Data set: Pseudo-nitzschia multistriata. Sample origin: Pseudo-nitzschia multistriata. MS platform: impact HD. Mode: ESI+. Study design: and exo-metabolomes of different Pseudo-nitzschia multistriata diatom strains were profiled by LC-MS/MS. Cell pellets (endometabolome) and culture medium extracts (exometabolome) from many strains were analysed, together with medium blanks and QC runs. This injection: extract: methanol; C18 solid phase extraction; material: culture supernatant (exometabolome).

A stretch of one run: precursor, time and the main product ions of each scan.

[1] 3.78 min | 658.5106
[133.051:100%,89.016:51%,177.083:42%,459.274:30%,658.509:10%,460.276:9%,655.379:8%,158.050:7%,221.115:7%,656.382:6%,134.054:6%,415.247:6%,184.045:5%,87.000:4%]

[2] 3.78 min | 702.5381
[133.051:100%,177.083:49%,89.015:41%,702.539:22%,184.044:20%,699.409:19%,271.244:15%,355.271:14%,700.449:13%,221.114:13%,631.438:11%,183.182:10%,178.089:10%,685.511:9%]

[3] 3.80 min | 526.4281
[133.050:100%,89.016:67%,327.188:35%,177.083:30%,283.158:12%,328.192:7%,134.054:6%,239.127:5%,221.117:4%,195.097:3%,90.019:3%,178.088:2%,107.030:2%,524.349:2%]

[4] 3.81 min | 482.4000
[133.051:100%,89.016:74%,283.158:46%,177.084:29%,239.128:14%,195.096:9%,134.054:8%,284.161:6%,151.064:4%,107.031:3%,90.020:3%,178.087:3%,221.115:2%,87.000:2%]

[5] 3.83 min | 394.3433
[89.016:100%,133.051:67%,195.097:57%,151.064:43%,85.057:8%,109.061:6%,177.082:6%,107.031:6%,134.053:5%,147.083:4%,90.019:4%,123.080:4%,151.118:3%,71.038:3%]

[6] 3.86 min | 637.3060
[581.242:100%,525.177:39%,393.077:37%,582.245:33%,337.011:29%,637.307:27%,526.181:11%,469.112:8%,147.084:6%,583.248:6%,394.081:6%,239.025:4%,338.014:4%,295.093:3%]

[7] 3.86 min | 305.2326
[259.224:100%,135.083:49%,149.101:40%,95.042:39%,121.064:32%,136.041:24%,107.046:24%,177.133:23%,260.226:20%,203.156:20%,303.195:17%,189.139:16%,147.084:15%,91.012:15%]

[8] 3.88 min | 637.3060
[581.241:100%,393.077:44%,525.177:42%,337.011:34%,582.245:33%,634.458:27%,637.307:23%,526.181:10%,469.113:9%,473.177:9%,147.084:8%,635.459:7%,394.079:7%,256.244:7%]

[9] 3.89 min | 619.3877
[217.099:100%,249.128:80%,277.126:78%,309.154:75%,189.100:72%,587.360:50%,527.337:44%,495.310:43%,540.003:36%,245.097:30%,559.364:29%,221.130:23%,499.342:22%,588.364:20%]

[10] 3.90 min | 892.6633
[133.051:100%,451.296:64%,177.084:53%,89.016:50%,889.500:39%,117.053:35%,621.310:33%,892.658:33%,480.134:33%,890.503:33%,256.246:29%,161.087:25%,141.129:23%,329.289:21%]

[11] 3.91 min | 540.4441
[133.051:100%,89.016:54%,327.188:48%,177.084:33%,283.158:9%,134.054:7%,328.190:6%,239.128:6%,221.115:5%,195.097:3%,128.071:3%,178.087:3%,114.053:3%,537.337:2%]

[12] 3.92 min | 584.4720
[133.050:100%,89.016:58%,177.084:45%,371.218:26%,327.186:9%,134.054:8%,282.259:6%,221.115:6%,567.446:5%,197.202:5%,285.260:4%,372.220:4%,568.452:4%,90.020:4%]

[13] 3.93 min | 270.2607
[270.262:100%,241.049:46%,213.011:23%,102.051:15%,225.016:11%,116.069:10%,240.039:9%,212.003:8%,214.014:6%,242.049:5%,197.011:5%,145.070:4%,239.032:4%,88.033:3%]

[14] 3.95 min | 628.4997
[133.051:100%,89.016:85%,151.064:56%,349.243:55%,177.083:41%,347.227:24%,282.264:21%,497.233:21%,282.207:19%,411.192:18%,351.259:17%,305.158:15%,333.155:15%,137.098:12%]

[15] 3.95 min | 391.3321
[89.016:100%,133.051:80%,195.096:70%,177.083:18%,151.065:17%,375.297:10%,196.098:9%,134.054:8%,107.029:7%,251.028:7%,109.062:6%,389.236:6%,93.028:5%,137.098:4%]

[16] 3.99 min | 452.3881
[142.089:100%,160.103:69%,133.051:29%,89.017:23%,109.061:14%,71.996:11%,239.124:9%,121.063:9%,197.130:9%,449.280:8%,117.033:8%,137.099:7%,119.047:6%,177.094:6%]

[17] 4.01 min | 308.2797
[228.210:100%,71.996:15%,308.279:14%,147.022:9%,142.088:7%,229.212:7%,95.042:5%,170.124:5%,156.107:4%,109.061:4%,114.052:4%,128.070:4%,100.035:4%,88.032:4%]

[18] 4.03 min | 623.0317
[623.032:100%,540.003:91%,477.984:39%,558.014:30%,310.295:22%,393.961:19%,475.987:19%,455.981:18%,413.968:13%,415.964:12%,541.007:12%,331.939:10%,311.299:8%,351.948:6%]

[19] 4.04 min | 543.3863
[543.384:100%,310.296:1%,115.034:1%,541.303:1%,541.373:1%,109.061:1%,123.080:1%,121.063:1%,151.116:1%,149.066:1%,177.061:1%,228.208:1%,283.246:1%,144.014:1%]

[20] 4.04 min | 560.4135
[560.420:100%,310.295:35%,142.088:32%,557.401:26%,425.209:26%,160.102:20%,413.315:19%,295.061:18%,270.225:16%,115.037:14%,161.103:14%,558.410:14%,143.093:14%,123.044:13%]

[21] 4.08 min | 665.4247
[665.426:100%,663.442:3%,495.263:2%,184.046:2%,662.487:2%,551.325:1%,123.042:1%,115.037:1%,613.267:1%,496.273:1%,369.179:1%,201.067:1%,215.106:1%,310.295:1%]

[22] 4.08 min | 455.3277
[455.325:100%,279.116:49%,95.042:42%,123.079:37%,309.264:30%,109.060:24%,137.100:23%,297.203:21%,100.069:17%,149.100:16%,151.114:16%,119.049:16%,133.064:16%,453.218:16%]

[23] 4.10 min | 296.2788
[296.279:100%,71.996:54%,142.089:26%,128.070:22%,114.052:21%,256.246:19%,156.108:13%,100.035:13%,83.040:8%,170.125:7%,184.142:7%,212.179:7%,121.064:6%,97.060:6%]

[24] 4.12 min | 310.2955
[228.210:100%,310.295:31%,308.279:29%,83.041:22%,121.063:20%,107.046:19%,142.905:17%,97.059:16%,135.082:14%,111.041:12%,69.022:11%,229.214:11%,149.101:11%,81.023:11%]

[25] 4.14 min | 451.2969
[90.048:100%,284.277:62%,171.119:59%,87.000:48%,449.278:39%,451.296:34%,105.030:26%,119.047:26%,91.011:24%,101.019:24%,109.061:21%,131.049:20%,123.079:20%,107.047:18%]

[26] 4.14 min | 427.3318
[427.332:100%,284.278:46%,425.318:40%,144.015:23%,285.280:21%,200.211:9%,381.383:8%,408.375:8%,123.046:7%,380.380:7%,145.100:7%,198.196:6%,235.107:6%,343.116:6%]

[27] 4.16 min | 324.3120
[242.227:100%,243.230:17%,324.312:15%,284.278:4%,88.031:3%,83.041:2%,102.050:2%,285.280:1%,244.236:1%,322.293:1%,283.257:1%]

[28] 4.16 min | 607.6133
[284.277:100%,324.312:50%,285.281:19%,325.316:12%,242.226:9%,605.398:3%,286.285:3%,326.316:2%,243.228:1%]

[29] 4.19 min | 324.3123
[242.227:100%,243.230:17%,324.312:12%,102.050:4%,88.032:4%,116.070:2%,283.257:2%,244.234:2%,83.040:1%,98.941:1%]

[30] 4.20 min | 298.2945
[296.278:100%,298.294:49%,130.087:6%,116.071:4%,102.050:4%,71.997:2%,95.041:2%,200.215:1%,83.040:1%,123.043:1%,122.035:1%]
